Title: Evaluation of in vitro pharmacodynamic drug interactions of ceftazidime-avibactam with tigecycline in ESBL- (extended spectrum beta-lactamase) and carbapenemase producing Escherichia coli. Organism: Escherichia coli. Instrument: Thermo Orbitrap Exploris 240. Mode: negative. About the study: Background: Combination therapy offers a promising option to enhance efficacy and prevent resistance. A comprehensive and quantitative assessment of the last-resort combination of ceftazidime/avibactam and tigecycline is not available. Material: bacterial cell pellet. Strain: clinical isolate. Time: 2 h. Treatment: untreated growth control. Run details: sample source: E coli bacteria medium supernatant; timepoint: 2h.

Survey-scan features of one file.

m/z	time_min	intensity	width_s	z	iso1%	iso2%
147.068	19.83	3.2e5	7	-	-	-
90.010	19.83	3.0e5	3	-	-	-
150.067	19.83	2.8e5	7	-	-	-
144.057	19.83	2.4e5	7	-	-	-
96.057	19.83	2.0e5	7	-	-	-
114.936	19.83	1.7e5	7	-	-	-
163.908	19.83	1.4e5	3	-	-	-
200.058	19.83	8.6e4	3	-	-	-
117.021	19.83	8.1e4	3	-	-	-
61.018	19.84	2.0e6	4	-	-	-
60.020	19.86	8.2e4	7	-	-	-
116.929	19.88	8.6e5	10	-	-	-
83.025	19.91	2.1e6	6	-	-	-
73.030	19.91	9.2e5	14	-	-	-
198.079	19.91	3.9e5	4	-	-	-
213.090	19.91	3.6e5	4	-	-	-
210.079	19.91	2.6e5	4	-	-	-
183.068	19.91	2.6e5	3	-	-	-
225.090	19.91	2.5e5	4	-	-	-
185.083	19.91	2.3e5	4	-	-	-
237.090	19.91	1.6e5	5	-	-	-
239.105	19.91	1.5e5	4	-	-	-
211.074	19.91	1.4e5	4	-	-	-
169.052	19.91	1.3e5	7	-	-	-
188.094	19.91	1.3e5	7	-	-	-
227.105	19.91	1.1e5	5	-	-	-
223.074	19.91	1.1e5	4	-	-	-
251.105	19.91	1.1e5	4	-	-	-
191.094	19.91	9.2e4	6	-	-	-
200.058	19.91	8.4e4	5	-	-	-
230.105	19.91	7.9e4	7	-	-	-
61.018	19.93	1.9e6	2	-	-	-
136.863	19.93	1.2e5	7	-	-	-
83.025	19.95	1.9e6	2	-	-	-
